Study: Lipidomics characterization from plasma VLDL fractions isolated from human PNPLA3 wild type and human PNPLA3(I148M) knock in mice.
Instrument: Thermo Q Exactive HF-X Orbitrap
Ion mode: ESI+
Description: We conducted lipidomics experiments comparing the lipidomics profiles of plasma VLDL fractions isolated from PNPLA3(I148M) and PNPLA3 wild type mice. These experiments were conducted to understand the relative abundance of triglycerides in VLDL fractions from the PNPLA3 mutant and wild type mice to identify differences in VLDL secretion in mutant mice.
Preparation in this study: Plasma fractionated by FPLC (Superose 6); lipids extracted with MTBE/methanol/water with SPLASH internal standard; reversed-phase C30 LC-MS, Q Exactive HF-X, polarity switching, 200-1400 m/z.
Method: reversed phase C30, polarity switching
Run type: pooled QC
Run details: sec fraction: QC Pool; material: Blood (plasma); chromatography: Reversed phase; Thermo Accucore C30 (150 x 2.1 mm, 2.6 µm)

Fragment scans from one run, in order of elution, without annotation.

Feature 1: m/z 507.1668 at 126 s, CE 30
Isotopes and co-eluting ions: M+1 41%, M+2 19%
133.8992	13
161.9495	18
189.2367	12
193.0714	12
202.2500	13
211.9423	100
252.2040	13
254.0788	13
292.3422	13
293.9106	13
322.8782	15
487.9072	14

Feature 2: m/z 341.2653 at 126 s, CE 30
97.9890	5
120.1051	5
211.9193	9
211.9358	18
281.0505	16
299.0609	100
341.2653	34

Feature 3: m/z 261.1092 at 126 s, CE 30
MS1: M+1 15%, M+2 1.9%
68.0536	3
139.1631	4
192.9394	4
211.9874	25
212.0002	8
261.1094	100

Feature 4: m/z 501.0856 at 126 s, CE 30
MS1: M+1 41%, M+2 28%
71.0760	79
145.0640	79
177.0955	90
203.8645	91
284.1643	86
285.6897	98
470.3748	100

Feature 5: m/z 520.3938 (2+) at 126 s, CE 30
86.0968	6
104.1071	77
184.0729	100
502.3281	5

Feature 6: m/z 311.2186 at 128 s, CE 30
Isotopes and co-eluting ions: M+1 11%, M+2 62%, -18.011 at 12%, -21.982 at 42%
93.8667	20
161.9035	25
311.2186	100

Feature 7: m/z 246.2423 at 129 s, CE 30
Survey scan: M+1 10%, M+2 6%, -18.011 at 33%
84.9600	5
174.8448	5
196.0371	4
196.1791	4
211.1423	20
211.1552	29
246.2421	100

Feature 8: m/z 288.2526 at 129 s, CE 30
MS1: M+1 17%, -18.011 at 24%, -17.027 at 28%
53.9109	13
68.0745	13
116.0707	32
161.0378	13
212.8438	100
235.0694	14
288.2525	73

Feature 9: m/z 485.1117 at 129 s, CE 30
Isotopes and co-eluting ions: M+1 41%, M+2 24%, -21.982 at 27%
53.9015	3
71.0359	3
97.8540	3
145.8824	3
467.1946	3
485.1111	100

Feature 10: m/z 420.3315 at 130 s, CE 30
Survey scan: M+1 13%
55.9040	14
123.9980	14
130.9206	15
171.1378	100
184.1777	14
211.0830	62
211.1002	20
211.1207	16
229.8922	15
407.8249	17

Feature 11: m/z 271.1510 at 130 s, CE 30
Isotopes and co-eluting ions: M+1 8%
83.8863	15
139.8605	14
161.9063	14
211.0929	18
212.1949	50
212.2072	48
212.2150	21
218.9683	13
230.2472	31
231.8277	14
234.2894	13
257.7646	14
266.0681	14
271.1506	100

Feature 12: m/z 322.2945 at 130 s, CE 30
57.0705	5
89.0600	9
212.2070	28
281.0511	17
283.0296	7
299.0608	100

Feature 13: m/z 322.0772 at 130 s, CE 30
89.0599	6
151.0963	5
281.0506	15
299.0609	100

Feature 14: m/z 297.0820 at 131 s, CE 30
52.9489	8
70.0293	9
70.9600	9
83.1191	8
90.8621	9
141.8477	8
211.0557	100
217.8815	8
266.9973	9
281.0502	69
283.0304	46
294.6805	9

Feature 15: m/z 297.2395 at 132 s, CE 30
52.9152	10
97.8693	9
114.9862	10
115.8725	10
131.9997	10
178.8787	11
245.1404	11
281.0503	100
283.0300	65
297.2391	38

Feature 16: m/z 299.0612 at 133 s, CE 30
78.9614	3
161.9318	4
232.8317	3
281.0503	14
283.0307	4
299.0609	100

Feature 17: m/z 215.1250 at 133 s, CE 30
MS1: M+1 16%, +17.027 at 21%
99.0416	8
151.1609	6
211.0468	18
211.0591	61
215.1250	100

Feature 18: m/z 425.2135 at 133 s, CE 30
58.9650	23
121.0328	20
133.0127	22
133.0857	25
213.1505	100
213.1631	64
329.0814	24
385.7581	24

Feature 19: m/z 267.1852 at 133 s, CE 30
98.9846	22
161.9972	33
183.0916	71
213.1367	49
213.1542	27
218.9879	20
225.0424	47
267.1842	100

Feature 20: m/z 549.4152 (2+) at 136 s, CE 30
90.1538	12
108.5393	13
127.1523	12
130.1863	14
190.6815	13
210.8955	13
212.2489	100
267.8395	15
302.5593	30
389.0294	15
445.2560	12
523.9927	13
610.8890	15
797.5727	14
808.7814	13
821.1616	16
868.8194	13
967.1468	13

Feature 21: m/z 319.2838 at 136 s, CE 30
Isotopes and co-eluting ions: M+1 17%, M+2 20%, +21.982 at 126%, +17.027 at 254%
59.0385	27
80.0525	27
89.0599	39
117.8438	24
160.8097	26
161.9320	34
214.1823	100
215.8757	27
221.2815	27

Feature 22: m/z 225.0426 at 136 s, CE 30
84.9598	7
136.9329	8
148.1233	7
161.0125	8
178.8820	10
182.1071	7
200.1665	8
201.8977	43
214.1687	15
225.0425	100

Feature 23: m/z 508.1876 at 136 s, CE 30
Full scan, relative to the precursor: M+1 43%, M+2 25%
104.1071	84
115.9911	17
117.9841	17
184.0735	100
195.9783	20
201.1853	17
272.8462	17
278.9478	20
299.0608	28
353.7974	17

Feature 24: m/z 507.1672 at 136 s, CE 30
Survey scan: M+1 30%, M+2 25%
53.0367	78
66.9050	80
97.1178	100
278.7106	97
352.1955	93
408.4362	92
409.3585	83

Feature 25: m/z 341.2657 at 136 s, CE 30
211.9292	13
211.9460	5
281.0511	13
299.0609	100
341.2653	20

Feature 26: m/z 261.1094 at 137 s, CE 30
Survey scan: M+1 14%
76.8960	3
116.1147	3
145.8606	3
209.1779	4
211.9852	12
211.9982	17
261.1093	100

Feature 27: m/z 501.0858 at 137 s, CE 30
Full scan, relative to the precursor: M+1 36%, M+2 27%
95.0450	88
150.8663	90
169.1311	86
274.7342	93
300.7223	94
409.8230	96
425.1222	100

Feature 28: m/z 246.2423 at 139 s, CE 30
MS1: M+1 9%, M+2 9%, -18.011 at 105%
50.0553	4
61.9191	4
63.9154	4
106.0867	4
163.0603	4
246.2421	100

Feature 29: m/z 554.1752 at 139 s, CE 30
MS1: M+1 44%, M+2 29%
55.9484	16
122.1439	16
141.1790	15
211.9174	100
211.9302	41
311.0543	17
343.8228	16

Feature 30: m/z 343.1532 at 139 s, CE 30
91.8718	8
105.0336	28
115.9728	9
142.9778	9
163.0749	57
167.1461	9
211.0073	100
283.0481	11
285.0093	19
288.7615	9
301.0585	67
305.2824	9
318.1195	9

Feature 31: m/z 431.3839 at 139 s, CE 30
54.9748	19
91.0576	40
100.8964	22
210.9734	35
210.9892	100
211.0073	84
361.0240	40

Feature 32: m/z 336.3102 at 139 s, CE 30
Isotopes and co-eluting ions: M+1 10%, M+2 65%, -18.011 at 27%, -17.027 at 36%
57.0705	14
85.9324	13
89.0599	46
97.0416	12
134.9996	12
151.0960	29
209.0595	14
211.8250	100
212.8696	12
215.8618	13
283.7810	14

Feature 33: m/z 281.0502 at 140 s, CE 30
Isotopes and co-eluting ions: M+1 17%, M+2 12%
64.5750	85
70.3233	87
74.0869	100
113.4067	92
126.1560	91
281.0496	99

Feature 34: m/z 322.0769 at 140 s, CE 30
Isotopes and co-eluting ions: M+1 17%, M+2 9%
213.8002	7
281.0507	20
299.0609	100

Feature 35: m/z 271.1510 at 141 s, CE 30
78.9315	19
119.0802	16
229.0008	21
229.1051	22
271.1513	100

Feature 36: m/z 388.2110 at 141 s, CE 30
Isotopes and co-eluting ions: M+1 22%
89.0601	100
111.9078	57
112.8494	49
131.0111	44
133.0859	47
156.9609	48
204.0961	47
304.3666	44

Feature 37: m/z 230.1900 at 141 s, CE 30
52.9661	3
58.0657	20
62.0606	4
107.0162	4
161.9844	4
189.1016	6
212.1939	11
212.2070	17
213.7783	4
230.1897	100

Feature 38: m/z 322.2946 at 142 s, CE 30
211.0903	6
281.0504	18
283.0294	5
299.0609	100

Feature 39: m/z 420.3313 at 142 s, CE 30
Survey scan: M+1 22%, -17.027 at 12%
56.9742	14
57.0706	20
91.0036	15
113.0051	18
150.0272	16
150.8579	14
171.1379	100
211.0782	81
211.0950	62
211.1210	14
298.7773	17
312.2084	15
401.4803	14

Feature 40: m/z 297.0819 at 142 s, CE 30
73.0472	7
91.0579	8
100.0758	5
212.8479	21
225.0422	10
265.0194	9
266.9994	4
281.0505	100
283.0296	69

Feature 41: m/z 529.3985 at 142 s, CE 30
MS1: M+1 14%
108.0758	6
184.0730	100
410.3350	6
471.8253	6

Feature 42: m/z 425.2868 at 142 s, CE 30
52.0525	10
89.0601	12
131.8553	13
212.0646	99
308.7794	13
422.3207	12
422.9800	11
425.2862	100

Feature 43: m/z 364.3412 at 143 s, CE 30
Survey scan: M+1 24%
57.0705	43
89.0600	100
146.0963	30
151.0964	56
177.0446	29
189.0840	30
246.7860	28
259.0830	32

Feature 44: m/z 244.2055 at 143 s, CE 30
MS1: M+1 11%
87.9213	4
96.0257	4
99.9342	5
120.1298	4
125.9399	4
145.9988	5
169.8516	5
211.7601	30
211.7722	8
242.0008	5
244.2053	100

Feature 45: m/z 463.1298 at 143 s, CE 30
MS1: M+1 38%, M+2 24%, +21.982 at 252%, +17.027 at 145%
73.0473	18
91.0577	18
114.0736	4
149.0445	8
167.0550	18
214.0864	5
223.0631	77
225.0423	41
227.0216	7
281.0505	14
285.0089	20
299.0609	100
355.0693	11
359.0282	6

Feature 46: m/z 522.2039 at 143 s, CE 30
60.0814	30
122.0100	7
184.0729	100
255.2351	8
383.7763	7
411.0412	8
446.7944	9

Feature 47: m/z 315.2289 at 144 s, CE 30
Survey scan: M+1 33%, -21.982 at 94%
51.0131	13
120.1423	13
140.1219	15
149.0592	100
315.2292	63

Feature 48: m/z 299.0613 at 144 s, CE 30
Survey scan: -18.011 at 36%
91.0132	1
162.0461	1
211.1297	2
211.1490	7
281.0505	18
283.0294	4
283.0484	4
285.0268	3
299.0609	100

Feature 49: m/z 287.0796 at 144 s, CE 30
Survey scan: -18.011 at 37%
69.9367	17
86.0696	18
104.0772	19
128.8989	25
137.1630	20
151.0741	17
177.0670	100
229.0017	18
268.9774	31

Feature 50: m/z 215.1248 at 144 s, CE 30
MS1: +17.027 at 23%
57.2572	11
78.6635	11
92.4626	12
98.3535	10
101.5076	9
149.9193	12
215.1249	100

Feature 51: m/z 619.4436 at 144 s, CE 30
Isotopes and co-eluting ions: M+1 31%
113.0185	10
160.2052	8
184.0728	100
196.0400	10
212.8396	20
212.8520	47
236.0797	9
279.2027	12
284.7122	10
314.2318	10
365.9970	9
378.9653	10
428.0602	9
448.4552	8
464.4251	10
486.0132	9

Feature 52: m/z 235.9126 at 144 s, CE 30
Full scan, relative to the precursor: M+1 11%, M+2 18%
102.8679	14
106.9906	15
142.0137	14
189.8807	70
212.8967	100
213.1650	75
214.1830	14

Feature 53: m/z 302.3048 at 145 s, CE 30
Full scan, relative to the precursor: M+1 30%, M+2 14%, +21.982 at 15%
69.0294	3
162.0334	3
229.0604	4
261.1094	6
302.3046	100

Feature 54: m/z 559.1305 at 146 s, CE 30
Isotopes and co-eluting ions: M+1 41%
100.0466	76
120.8815	78
143.0876	100
220.7944	96
293.0790	91
515.4948	87

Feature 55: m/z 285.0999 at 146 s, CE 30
97.0762	49
163.0295	23
189.1018	42
203.0206	21
212.7920	100
212.8075	53
212.8211	23
225.0423	52
268.9775	89

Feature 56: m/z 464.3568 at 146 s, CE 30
73.0473	25
91.0576	24
92.0575	6
149.0447	10
167.0551	28
171.1376	30
223.0631	69
224.0632	57
225.0425	47
226.0418	30
227.0227	6
281.0515	13
282.0506	17
285.0093	15
286.0086	20
299.0609	62
300.0612	100
356.0710	12

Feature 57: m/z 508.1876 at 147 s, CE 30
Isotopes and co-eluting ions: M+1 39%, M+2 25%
77.0127	31
94.8633	33
104.0606	31
104.1070	47
162.0365	34
167.8120	36
196.2024	31
223.0632	100
249.0221	31
299.0608	76

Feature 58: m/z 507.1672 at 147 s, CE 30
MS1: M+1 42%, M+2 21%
110.1038	82
110.9789	73
141.8994	75
152.9671	77
183.9541	87
275.3235	80
380.9317	100

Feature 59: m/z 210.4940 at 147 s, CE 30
98.9923	25
108.0457	24
128.8818	24
150.0442	50
150.1651	25
167.0555	38
168.0546	67
168.0765	100
169.0349	30

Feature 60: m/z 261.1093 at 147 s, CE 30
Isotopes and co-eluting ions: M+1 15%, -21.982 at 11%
58.9735	5
60.0062	4
74.9562	4
85.0446	5
130.8384	5
147.1163	5
162.0266	6
211.9917	24
212.0052	18
261.1093	100

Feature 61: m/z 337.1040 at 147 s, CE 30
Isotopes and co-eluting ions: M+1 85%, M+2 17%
111.1083	13
117.0695	13
213.0817	13
230.8649	16
269.7095	13
281.1693	13
292.0335	13
307.2141	13
337.1034	100

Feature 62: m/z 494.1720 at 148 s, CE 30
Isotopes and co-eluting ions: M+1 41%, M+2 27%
60.9160	11
73.0472	15
91.0574	14
120.0027	11
167.0548	27
210.9469	31
210.9590	94
223.0631	98
225.0423	24
244.8306	11
281.0517	22
285.0095	21
299.0609	100
324.2528	12
355.0681	26
392.3622	13

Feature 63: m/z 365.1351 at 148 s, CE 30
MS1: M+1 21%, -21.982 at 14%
54.0486	13
123.0424	13
137.0897	13
155.0052	13
178.2037	12
243.0986	16
336.9305	15
354.2040	15
365.1347	100

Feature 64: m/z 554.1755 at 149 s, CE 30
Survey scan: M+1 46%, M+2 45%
60.0666	26
82.0738	25
111.0176	29
117.0011	25
161.9779	28
213.9585	100
223.0634	47
285.0100	30
299.0612	31
355.0688	42
460.4466	30
496.7561	28
498.4011	30

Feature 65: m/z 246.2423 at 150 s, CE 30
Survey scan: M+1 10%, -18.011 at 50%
52.0111	5
84.9600	9
143.9961	5
151.0053	5
197.8048	5
246.2421	100

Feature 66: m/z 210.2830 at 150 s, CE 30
103.8734	13
149.0445	18
150.0441	47
167.0551	32
168.0548	67
168.0764	100
193.1346	16

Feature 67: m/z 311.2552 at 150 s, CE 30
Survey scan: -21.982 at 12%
51.4927	15
59.3660	15
80.3147	15
90.3669	15
157.5139	16
159.6047	15
212.3484	35
212.3637	81
212.3764	18
214.3174	23
214.3272	24
217.3511	17
220.4516	17
299.4013	16
300.5619	16
302.5574	35
309.0639	16
311.2545	100

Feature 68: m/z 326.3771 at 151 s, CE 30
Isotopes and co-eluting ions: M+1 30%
120.9958	11
157.9112	9
208.2543	10
212.1241	15
212.1388	63
212.1844	10
286.8506	10
293.3378	10
303.0583	15
326.3769	100

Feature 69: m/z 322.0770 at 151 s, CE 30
281.0502	15
299.0609	100

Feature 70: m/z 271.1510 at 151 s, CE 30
72.9856	12
93.8778	14
112.1440	12
213.7966	70
271.1510	100

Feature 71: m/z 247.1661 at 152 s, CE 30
56.0728	7
96.9737	6
124.0868	100
186.8578	7

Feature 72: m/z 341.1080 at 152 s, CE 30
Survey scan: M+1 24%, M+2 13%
213.2233	12
281.0500	16
299.0609	100

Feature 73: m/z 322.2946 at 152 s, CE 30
281.0500	16
299.0609	100

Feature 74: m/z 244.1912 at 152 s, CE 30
244.1765	1
244.2053	100
244.2352	1
